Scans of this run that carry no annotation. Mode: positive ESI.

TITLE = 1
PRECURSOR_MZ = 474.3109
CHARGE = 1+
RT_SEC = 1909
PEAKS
	325.3481 : 10
	362.2718 : 10
	417.4177 : 6
	418.3398 : 100
	457.4001 : 44

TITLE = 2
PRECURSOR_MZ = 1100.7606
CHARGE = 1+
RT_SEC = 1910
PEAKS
	227.1395 : 100
	227.9037 : 6
	271.2506 : 7
	315.2159 : 3
	359.2357 : 10
	381.2857 : 2
	487.4213 : 3
	531.3526 : 4
	619.5157 : 3
	857.6101 : 7
	901.8157 : 2
	1082.9443 : 3
	1083.8550 : 26

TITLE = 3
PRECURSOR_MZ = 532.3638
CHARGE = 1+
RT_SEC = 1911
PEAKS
	151.1076 : 6
	220.1630 : 6
	251.2361 : 6
	308.3068 : 11
	377.3905 : 5
	389.3741 : 5
	391.3412 : 8
	402.4508 : 5
	419.3674 : 6
	420.3533 : 9
	446.4081 : 6
	447.4397 : 14
	448.3828 : 5
	450.5029 : 5
	456.3574 : 6
	457.4057 : 63
	458.3864 : 7
	459.5412 : 7
	460.5425 : 6
	469.4290 : 8
	471.5601 : 7
	472.4692 : 9
	473.4576 : 14
	474.5317 : 9
	475.6834 : 16
	476.4066 : 20
	487.9438 : 8
	488.6708 : 10
	489.3871 : 11
	490.4549 : 6
	497.3933 : 20
	500.4693 : 8
	504.6908 : 5
	513.5476 : 39
	514.4965 : 100
	515.4954 : 50

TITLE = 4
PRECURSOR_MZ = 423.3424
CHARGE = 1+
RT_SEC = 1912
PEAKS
	126.9509 : 3
	140.1493 : 5
	149.0956 : 2
	293.3323 : 2
	319.3923 : 4
	349.3626 : 4
	363.3529 : 5
	365.4514 : 3
	367.3878 : 11
	377.3851 : 6
	387.4294 : 7
	391.3848 : 4
	393.3972 : 2
	395.3652 : 3
	404.4749 : 5
	405.4781 : 100

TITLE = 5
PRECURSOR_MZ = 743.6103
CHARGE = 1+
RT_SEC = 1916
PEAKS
	322.2263 : 6
	476.4084 : 39
	477.3848 : 7
	502.4500 : 2
	544.5148 : 4
	545.4841 : 5
	588.5448 : 13
	589.5463 : 5
	630.5429 : 11
	631.5682 : 100
	657.6156 : 2
	725.6819 : 2

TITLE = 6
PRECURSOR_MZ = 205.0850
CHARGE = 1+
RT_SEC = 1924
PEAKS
	109.1473 : 13
	121.0674 : 26
	123.0913 : 24
	133.1370 : 2
	134.0961 : 3
	135.1623 : 56
	137.0794 : 4
	145.1240 : 3
	146.1760 : 4
	147.0492 : 11
	148.1181 : 7
	149.0625 : 100
	161.1843 : 17
	163.1029 : 58
	164.1400 : 7
	175.1385 : 2
	177.1796 : 18
	187.1447 : 46
	188.2404 : 27
	191.0346 : 5

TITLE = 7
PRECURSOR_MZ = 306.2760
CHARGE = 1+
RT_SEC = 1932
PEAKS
	69.0358 : 10
	83.1111 : 13
	95.1215 : 27
	97.1179 : 12
	104.9530 : 9
	109.0108 : 36
	119.0904 : 12
	123.1358 : 25
	137.0133 : 11
	149.0630 : 17
	149.9249 : 35
	151.1230 : 19
	163.0963 : 26
	165.1768 : 27
	167.2132 : 11
	175.1699 : 16
	176.2230 : 27
	179.1345 : 25
	181.1301 : 19
	191.2403 : 25
	194.0251 : 14
	207.1742 : 70
	208.2124 : 18
	217.2217 : 16
	218.1942 : 13
	220.9879 : 43
	222.2537 : 40
	224.0628 : 26
	225.2616 : 24
	246.2341 : 94
	247.2460 : 23
	248.3058 : 42
	250.1792 : 25
	264.2099 : 45
	271.2365 : 32
	289.2611 : 100

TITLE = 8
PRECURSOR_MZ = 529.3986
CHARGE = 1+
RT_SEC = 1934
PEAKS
	250.9094 : 5
	325.1531 : 5
	342.3542 : 4
	365.3362 : 4
	377.2941 : 4
	399.2669 : 4
	407.3890 : 5
	409.2291 : 6
	412.3922 : 5
	413.4542 : 4
	417.3221 : 7
	427.3740 : 6
	429.5200 : 4
	431.3810 : 5
	444.3217 : 4
	445.4224 : 6
	453.4186 : 7
	455.4718 : 7
	457.5355 : 7
	461.3798 : 4
	466.5224 : 6
	467.4766 : 7
	468.5157 : 4
	469.4700 : 13
	471.4251 : 25
	473.3852 : 66
	483.5433 : 8
	485.5192 : 7
	493.5772 : 14
	494.4959 : 5
	497.5260 : 6
	510.6191 : 20
	511.4795 : 100
	512.3503 : 29
	520.7850 : 11
	521.5244 : 4

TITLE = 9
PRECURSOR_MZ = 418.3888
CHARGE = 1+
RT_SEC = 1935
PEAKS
	95.0233 : 6
	97.0692 : 5
	109.1389 : 3
	113.0050 : 25
	125.1221 : 3
	127.1280 : 3
	131.0344 : 100
	132.0479 : 5
	133.0702 : 2
	149.0548 : 2
	297.3549 : 4
	317.3953 : 4
	333.2009 : 3
	335.2230 : 3
	358.1644 : 2
	361.3087 : 2
	362.2195 : 4
	372.2937 : 3
	376.3938 : 2
	400.3858 : 18
	401.3404 : 7

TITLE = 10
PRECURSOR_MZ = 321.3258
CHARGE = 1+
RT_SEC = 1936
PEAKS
	97.1272 : 4
	109.1474 : 10
	113.1204 : 4
	121.1597 : 5
	123.1115 : 10
	125.1095 : 3
	135.1753 : 4
	137.1680 : 3
	139.1214 : 7
	151.1948 : 9
	153.1217 : 7
	163.2013 : 7
	167.1631 : 3
	179.2244 : 4
	180.1942 : 2
	181.2146 : 8
	191.1495 : 4
	193.1960 : 7
	195.1646 : 7
	211.1928 : 6
	219.2570 : 10
	221.2495 : 8
	225.2743 : 3
	233.2431 : 4
	235.2794 : 4
	237.2225 : 6
	261.1538 : 7
	265.3283 : 12
	277.2805 : 5
	279.2542 : 3
	293.2985 : 7
	299.2021 : 3
	303.3327 : 100
	304.3140 : 6

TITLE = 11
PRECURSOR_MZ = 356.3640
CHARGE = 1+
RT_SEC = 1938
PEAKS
	95.0853 : 2
	103.0751 : 3
	295.2988 : 14
	296.3302 : 6
	297.3340 : 7
	310.3106 : 2
	310.3459 : 9
	326.3411 : 4
	338.3409 : 100
	339.3448 : 5

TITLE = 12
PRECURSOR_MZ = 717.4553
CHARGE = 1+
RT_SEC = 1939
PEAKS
	98.0963 : 4
	135.0802 : 20
	140.1057 : 4
	142.0857 : 18
	149.0956 : 10
	156.1377 : 3
	160.0963 : 66
	161.0990 : 6
	163.1476 : 7
	184.0729 : 45
	191.1425 : 75
	259.7966 : 3
	363.2743 : 21
	364.2759 : 7
	389.2879 : 17
	390.2933 : 5
	450.3146 : 12
	451.3584 : 8
	454.9446 : 2
	475.3985 : 10
	476.4071 : 4
	501.4138 : 10
	502.4142 : 4
	517.3956 : 3
	519.4242 : 7
	527.4586 : 4
	532.4631 : 3
	552.9028 : 3
	562.4329 : 11
	563.4965 : 7
	598.5056 : 3
	604.4396 : 100
	605.4406 : 48
	629.5244 : 5
	630.5240 : 4
	686.8925 : 2

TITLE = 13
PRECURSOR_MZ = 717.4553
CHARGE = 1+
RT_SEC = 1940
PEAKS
	191.1178 : 8
	410.2682 : 3
	532.4221 : 6
	588.3854 : 4
	604.5646 : 29
	605.6199 : 15
	644.4015 : 33
	698.5675 : 3
	699.8823 : 20
	700.5693 : 100

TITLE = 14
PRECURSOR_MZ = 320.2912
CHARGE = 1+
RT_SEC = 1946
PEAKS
	95.0437 : 6
	108.0964 : 13
	109.1207 : 16
	135.1005 : 21
	138.1314 : 18
	149.1917 : 13
	151.1781 : 38
	161.1073 : 13
	164.1054 : 7
	166.1195 : 6
	175.1472 : 16
	176.1341 : 8
	179.2246 : 19
	190.1082 : 10
	191.1731 : 15
	193.2114 : 8
	207.1639 : 7
	220.2603 : 10
	221.2346 : 27
	222.1992 : 10
	231.2179 : 6
	235.2982 : 10
	236.2289 : 11
	237.2614 : 6
	248.3120 : 9
	250.3101 : 8
	259.2858 : 11
	259.9960 : 8
	262.1731 : 11
	263.2257 : 10
	264.3108 : 8
	277.2799 : 8
	278.2891 : 11
	300.7187 : 17
	302.2747 : 100
	303.1804 : 28

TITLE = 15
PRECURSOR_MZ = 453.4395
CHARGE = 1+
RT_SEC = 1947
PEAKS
	123.1223 : 4
	149.1616 : 2
	183.2311 : 4
	187.1655 : 2
	191.2255 : 3
	199.2091 : 3
	205.2504 : 5
	232.2595 : 3
	233.2041 : 13
	295.3383 : 11
	298.3737 : 3
	309.3848 : 5
	317.2623 : 2
	325.2777 : 3
	327.2434 : 4
	339.3817 : 4
	340.3761 : 5
	351.4267 : 3
	353.4091 : 3
	355.2647 : 2
	365.3913 : 4
	379.4192 : 3
	380.4226 : 3
	383.4574 : 3
	393.3836 : 10
	394.3951 : 2
	395.3628 : 10
	396.3065 : 4
	397.3177 : 11
	407.4731 : 6
	409.4523 : 3
	420.5165 : 4
	421.4676 : 7
	434.4810 : 4
	435.4707 : 100
	436.4275 : 30

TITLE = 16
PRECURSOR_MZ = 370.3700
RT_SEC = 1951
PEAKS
	268.2791 : 3
	285.3111 : 4
	314.2947 : 2
	322.3737 : 11
	324.3730 : 11
	328.7302 : 5
	340.4033 : 100
	341.3319 : 3
	342.3961 : 2
	352.3881 : 28
	353.3476 : 47

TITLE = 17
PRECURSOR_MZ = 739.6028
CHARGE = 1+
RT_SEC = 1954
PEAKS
	255.2179 : 8
	370.4374 : 9
	399.4140 : 23
	415.4218 : 10
	427.2964 : 8
	457.3087 : 7
	471.1122 : 9
	473.3229 : 11
	533.4034 : 7
	547.5257 : 12
	551.2902 : 7
	556.5066 : 8
	563.3634 : 8
	565.3997 : 7
	607.5253 : 13
	608.8137 : 20
	609.6757 : 10
	623.6542 : 13
	627.6306 : 16
	637.3962 : 7
	641.6439 : 38
	647.4342 : 23
	654.4650 : 8
	655.3698 : 9
	663.6729 : 12
	665.6715 : 57
	678.7515 : 9
	679.6235 : 35
	680.6470 : 23
	681.6530 : 26
	695.6285 : 8
	703.6600 : 68
	708.0287 : 12
	721.5726 : 100
	722.6328 : 21
	730.7725 : 14

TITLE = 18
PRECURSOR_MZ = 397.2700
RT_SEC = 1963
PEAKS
	98.0844 : 5
	110.1129 : 11
	111.1087 : 15
	112.1221 : 7
	123.0845 : 18
	124.1678 : 6
	125.0648 : 13
	138.1223 : 10
	139.1377 : 6
	140.1658 : 6
	141.0560 : 18
	151.0993 : 17
	152.1774 : 13
	165.2147 : 9
	179.2071 : 10
	180.2039 : 9
	194.2043 : 10
	235.2837 : 7
	267.2549 : 7
	271.2327 : 11
	276.3357 : 6
	298.3690 : 9
	323.2630 : 28
	337.2797 : 22
	338.2852 : 14
	339.3842 : 8
	340.3733 : 7
	341.3642 : 23
	351.3889 : 12
	355.4399 : 13
	360.3778 : 23
	361.4435 : 15
	368.4364 : 36
	378.3500 : 77
	379.3735 : 100
	380.4182 : 42

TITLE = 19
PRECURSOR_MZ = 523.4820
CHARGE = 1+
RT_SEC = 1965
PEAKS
	164.9264 : 6
	201.1424 : 2
	239.0488 : 6
	297.2846 : 2
	311.3506 : 2
	312.3411 : 6
	351.3569 : 2
	385.3245 : 3
	393.4444 : 2
	435.2388 : 3
	447.4203 : 2
	449.5233 : 3
	463.4819 : 10
	465.4548 : 25
	467.2992 : 7
	477.5065 : 4
	479.3744 : 2
	481.3816 : 3
	487.4050 : 13
	488.3308 : 3
	504.6929 : 12
	505.4434 : 88
	506.4856 : 100

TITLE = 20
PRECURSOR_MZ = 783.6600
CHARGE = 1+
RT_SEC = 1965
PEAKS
	120.0849 : 3
	146.9812 : 100
	147.9839 : 3
	184.0725 : 87
	185.0753 : 10
	207.9967 : 9
	241.9171 : 3
	257.7996 : 2
	285.9161 : 3
	467.2605 : 3
	470.2930 : 5
	481.5151 : 3
	557.2233 : 3
	577.5140 : 6
	578.5193 : 33
	594.2835 : 5
	599.4966 : 11
	600.5008 : 60
	653.3593 : 4
	695.9008 : 3
	709.9553 : 3
	724.4903 : 20

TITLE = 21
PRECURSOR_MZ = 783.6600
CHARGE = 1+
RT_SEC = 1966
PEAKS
	184.0174 : 4
	499.2253 : 6
	598.4937 : 3
	599.6335 : 6
	600.5873 : 18
	605.6481 : 2
	652.5098 : 2
	653.4755 : 11
	671.6904 : 3
	685.0819 : 2
	685.8102 : 3
	686.9557 : 2
	706.6846 : 4
	723.6067 : 36
	724.6094 : 100
	725.5995 : 6
	739.0697 : 2
	747.6320 : 4
	748.6938 : 3
	751.6819 : 2
	765.1151 : 3
	765.7592 : 24
	766.6794 : 7
	783.6558 : 22

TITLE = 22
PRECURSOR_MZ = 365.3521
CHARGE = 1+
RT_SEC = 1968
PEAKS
	95.1099 : 3
	111.1358 : 2
	123.0726 : 8
	135.0590 : 4
	139.1813 : 3
	153.1621 : 2
	163.1805 : 2
	165.1919 : 3
	189.1211 : 3
	203.1825 : 4
	211.2221 : 3
	225.2132 : 3
	235.2956 : 2
	239.2761 : 3
	245.2914 : 3
	249.2955 : 3
	251.2292 : 3
	263.3069 : 3
	267.2597 : 4
	277.2968 : 3
	279.3302 : 3
	281.3215 : 4
	289.3302 : 7
	297.2723 : 4
	305.3582 : 6
	307.3463 : 12
	320.3675 : 2
	323.3506 : 6
	324.3906 : 3
	329.3768 : 17
	333.3338 : 3
	347.3809 : 100
	348.3669 : 4

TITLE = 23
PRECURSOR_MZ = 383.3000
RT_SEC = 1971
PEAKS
	98.0964 : 1
	218.9345 : 1
	233.0232 : 1
	308.2080 : 1
	327.0773 : 2
	341.2367 : 2
	342.2570 : 1
	348.7781 : 1
	354.3721 : 39
	355.3753 : 43
	365.3169 : 2
	383.2991 : 100

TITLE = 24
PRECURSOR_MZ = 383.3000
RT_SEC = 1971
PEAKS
	243.0994 : 2
	257.2093 : 3
	271.1569 : 3
	285.2983 : 3
	323.2095 : 24
	324.3261 : 3
	327.2672 : 5
	341.3525 : 3
	354.3961 : 100
	355.3921 : 84
	364.3966 : 5
	365.3501 : 46
	366.3943 : 5

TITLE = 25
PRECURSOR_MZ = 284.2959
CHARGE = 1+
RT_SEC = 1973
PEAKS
	85.1107 : 14
	88.1143 : 22
	88.9846 : 5
	114.1175 : 3
	116.1190 : 5
	142.0759 : 8
	158.1529 : 10
	164.0069 : 6
	165.1845 : 10
	166.1361 : 11
	169.1994 : 8
	181.1454 : 6
	186.0865 : 9
	187.0287 : 3
	202.1966 : 6
	209.2400 : 5
	213.0955 : 3
	224.1616 : 15
	225.2831 : 5
	228.2629 : 20
	238.2910 : 3
	239.2444 : 8
	240.2355 : 9
	241.2124 : 7
	266.2365 : 100
	267.2616 : 30

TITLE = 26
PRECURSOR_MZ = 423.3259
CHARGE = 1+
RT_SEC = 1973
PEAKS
	109.0529 : 2
	112.9972 : 9
	123.1101 : 3
	126.9932 : 13
	139.0208 : 5
	140.0886 : 3
	151.1528 : 2
	153.0561 : 3
	163.1241 : 3
	177.1448 : 2
	293.1115 : 2
	307.3698 : 2
	319.2811 : 22
	323.3154 : 4
	325.3967 : 2
	333.3275 : 9
	339.3448 : 2
	349.4078 : 5
	350.3591 : 2
	361.2953 : 4
	362.3279 : 2
	363.3071 : 10
	365.3493 : 4
	366.3642 : 2
	367.2565 : 10
	375.4182 : 8
	377.3814 : 7
	379.3911 : 3
	382.2017 : 63
	391.3741 : 9
	392.3808 : 4
	395.4266 : 4
	404.4448 : 12
	405.3787 : 100
	406.2640 : 9

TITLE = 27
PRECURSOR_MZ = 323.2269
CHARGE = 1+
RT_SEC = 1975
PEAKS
	81.0718 : 7
	95.0390 : 8
	97.0788 : 9
	109.0697 : 12
	111.0334 : 12
	113.0851 : 4
	123.0825 : 12
	125.0781 : 8
	127.0737 : 4
	137.1209 : 11
	151.1531 : 8
	153.0742 : 4
	155.1107 : 7
	163.1112 : 3
	165.0710 : 7
	169.2184 : 3
	179.1844 : 4
	197.1985 : 9
	207.2367 : 6
	211.2235 : 3
	221.0934 : 9
	235.2299 : 7
	239.1141 : 9
	249.3120 : 7
	251.2617 : 4
	253.2668 : 5
	263.1786 : 5
	265.2870 : 5
	277.3201 : 7
	281.2924 : 3
	287.2297 : 13
	291.3136 : 4
	304.2767 : 17
	305.2812 : 100
	306.2643 : 9
	323.2255 : 46

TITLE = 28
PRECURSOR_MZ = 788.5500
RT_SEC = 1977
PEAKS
	184.0020 : 25
	184.8959 : 2
	603.6240 : 100
	647.6615 : 3
	674.5315 : 3
	754.6422 : 4
	770.6302 : 19
	771.5636 : 2

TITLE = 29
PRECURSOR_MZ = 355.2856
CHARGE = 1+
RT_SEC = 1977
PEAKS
	95.0854 : 4
	97.1011 : 3
	109.1009 : 3
	149.0592 : 12
	177.0904 : 18
	233.1529 : 70
	243.1012 : 3
	285.0086 : 2
	299.1632 : 100
	312.3251 : 7
	313.3283 : 3
	336.3262 : 4
	338.3387 : 3
	355.2881 : 3

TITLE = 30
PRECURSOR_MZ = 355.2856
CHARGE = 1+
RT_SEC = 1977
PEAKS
	97.0526 : 2
	103.0429 : 10
	104.1425 : 2
	109.1389 : 2
	113.0797 : 9
	130.9749 : 26
	149.0007 : 3
	175.0750 : 4
	176.0661 : 4
	201.1030 : 4
	229.0750 : 4
	233.1470 : 40
	239.1873 : 3
	243.1398 : 51
	244.2347 : 4
	257.2383 : 2
	267.1581 : 4
	271.3109 : 2
	281.2762 : 5
	294.2917 : 5
	295.3007 : 15
	296.3452 : 32
	297.2989 : 2
	299.1690 : 100
	309.3619 : 6
	310.3430 : 6
	312.3525 : 24
	313.3327 : 16
	319.3895 : 4
	320.3554 : 2
	326.3166 : 4
	327.3596 : 4
	336.3503 : 27
	337.3444 : 51
	338.3241 : 17

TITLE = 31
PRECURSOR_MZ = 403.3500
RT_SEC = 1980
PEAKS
	175.1218 : 4
	176.1007 : 3
	220.2032 : 2
	230.2005 : 2
	240.2215 : 2
	248.2219 : 2
	254.1976 : 3
	256.2346 : 2
	258.2194 : 4
	272.2421 : 4
	276.2639 : 3
	342.3638 : 3
	356.4195 : 5
	366.4104 : 58
	367.3864 : 10
	384.4025 : 100
	385.3906 : 21

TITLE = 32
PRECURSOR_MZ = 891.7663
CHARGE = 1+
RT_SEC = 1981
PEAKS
	323.2546 : 2
	490.3539 : 2
	491.3665 : 13
	549.3810 : 3
	585.5167 : 2
	607.5483 : 100
	608.3333 : 2
	706.9069 : 6
	779.7002 : 3
	786.6371 : 2
	794.8766 : 2
	798.9812 : 3
	803.7646 : 3
	804.7142 : 18
	805.6521 : 4
	831.5542 : 2
	832.7018 : 3
	833.6962 : 4
	838.1630 : 3
	848.0764 : 3
	849.5747 : 4
	855.6440 : 3
	856.6986 : 2
	857.8286 : 2
	859.9424 : 2
	873.8474 : 37
	874.7988 : 5
	875.5115 : 3

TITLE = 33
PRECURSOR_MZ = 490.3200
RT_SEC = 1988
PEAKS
	321.1228 : 6
	322.1283 : 8
	377.1866 : 35
	378.1898 : 100
	433.2478 : 9
	434.2525 : 65
	490.3128 : 17

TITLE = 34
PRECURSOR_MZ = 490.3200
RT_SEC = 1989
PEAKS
	377.2439 : 4
	378.2648 : 9
	433.3668 : 23
	434.3189 : 100
	434.9861 : 6
	472.5410 : 4
	473.4464 : 19

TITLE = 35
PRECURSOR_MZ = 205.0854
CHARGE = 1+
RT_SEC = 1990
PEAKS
	107.0655 : 4
	118.1469 : 3
	119.1395 : 3
	121.0625 : 13
	145.1053 : 6
	147.1407 : 7
	149.0562 : 94
	163.0866 : 100
	164.0285 : 2
	169.1335 : 6
	177.1839 : 20
	178.0548 : 3
	187.2109 : 22
	188.1831 : 15
	203.1725 : 7

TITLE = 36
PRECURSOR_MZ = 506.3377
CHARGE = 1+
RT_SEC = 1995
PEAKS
	221.0964 : 2
	239.2035 : 3
	250.2626 : 2
	254.2219 : 4
	266.2792 : 3
	312.3290 : 3
	348.3989 : 3
	351.4124 : 2
	365.3096 : 3
	377.3661 : 2
	393.4515 : 4
	394.4085 : 11
	406.4434 : 3
	418.3774 : 4
	432.3607 : 4
	433.4277 : 2
	434.4474 : 2
	445.7220 : 3
	446.4861 : 14
	447.3610 : 8
	448.4126 : 17
	449.8752 : 11
	450.5469 : 6
	460.4142 : 3
	462.4829 : 5
	463.3598 : 2
	464.4217 : 6
	470.5204 : 9
	471.4570 : 5
	474.4808 : 5
	478.4589 : 3
	487.4629 : 6
	488.4724 : 100
	489.4444 : 25
	490.4434 : 3
	491.4947 : 4

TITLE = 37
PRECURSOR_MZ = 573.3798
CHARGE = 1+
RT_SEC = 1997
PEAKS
	286.2669 : 9
	289.2517 : 4
	385.2770 : 4
	405.1681 : 5
	413.3279 : 5
	414.3492 : 5
	427.3166 : 5
	435.4327 : 6
	451.1777 : 5
	459.4575 : 8
	461.4169 : 6
	470.5467 : 8
	488.3389 : 6
	491.4677 : 4
	497.4959 : 8
	498.5840 : 5
	499.3930 : 5
	501.5315 : 4
	511.6876 : 4
	512.5433 : 4
	513.5043 : 10
	514.5616 : 9
	515.4268 : 23
	516.5891 : 15
	517.4770 : 17
	522.2278 : 4
	527.6672 : 5
	530.5068 : 6
	531.4238 : 5
	537.6755 : 15
	538.5461 : 9
	541.4237 : 4
	543.4150 : 4
	554.5717 : 45
	555.5486 : 100
	556.4979 : 14

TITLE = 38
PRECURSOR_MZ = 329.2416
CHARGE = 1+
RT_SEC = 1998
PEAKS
	98.9839 : 1
	280.2986 : 1
	281.3026 : 1
	298.3097 : 12
	299.3128 : 10
	329.2419 : 100

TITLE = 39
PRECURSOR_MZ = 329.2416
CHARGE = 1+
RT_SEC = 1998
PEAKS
	175.1436 : 2
	189.1573 : 3
	191.0630 : 3
	203.1330 : 6
	209.0881 : 2
	217.2487 : 5
	219.1945 : 2
	231.2550 : 3
	243.2195 : 2
	245.2316 : 5
	251.0015 : 3
	253.0306 : 8
	255.1119 : 4
	259.2503 : 4
	268.3360 : 4
	269.1848 : 6
	271.1632 : 3
	273.3350 : 12
	280.2943 : 6
	283.2008 : 3
	297.3720 : 3
	298.3250 : 100
	299.2859 : 66
	311.3245 : 21
	312.1706 : 6

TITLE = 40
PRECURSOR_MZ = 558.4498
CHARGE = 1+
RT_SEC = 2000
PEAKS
	290.2265 : 3
	300.7874 : 3
	369.3784 : 3
	413.4042 : 5
	436.3882 : 5
	441.0146 : 4
	445.4771 : 4
	457.2588 : 3
	462.4890 : 3
	465.5282 : 3
	473.1210 : 8
	474.4357 : 5
	476.3664 : 4
	483.5354 : 3
	484.4493 : 3
	485.5454 : 3
	495.5246 : 3
	496.5788 : 3
	497.5101 : 9
	498.4541 : 6
	499.4265 : 5
	500.4971 : 17
	501.5621 : 11
	502.5547 : 14
	505.4892 : 3
	512.5734 : 3
	513.6226 : 4
	514.5540 : 7
	515.4829 : 10
	522.4127 : 11
	523.5742 : 15
	526.5466 : 5
	539.6340 : 23
	540.6126 : 100
	541.4980 : 71
	549.8799 : 8

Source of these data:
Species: Homo sapiens
Acquired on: LTQ Orbitrap Velos
Study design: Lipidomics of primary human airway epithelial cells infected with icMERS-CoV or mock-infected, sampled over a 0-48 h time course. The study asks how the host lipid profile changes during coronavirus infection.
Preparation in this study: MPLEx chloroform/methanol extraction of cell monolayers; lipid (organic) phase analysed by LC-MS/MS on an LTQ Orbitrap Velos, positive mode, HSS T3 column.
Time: 36 h
Treatment: mock infection
Method: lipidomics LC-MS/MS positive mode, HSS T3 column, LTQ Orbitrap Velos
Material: primary human airway epithelial cells
Dataset: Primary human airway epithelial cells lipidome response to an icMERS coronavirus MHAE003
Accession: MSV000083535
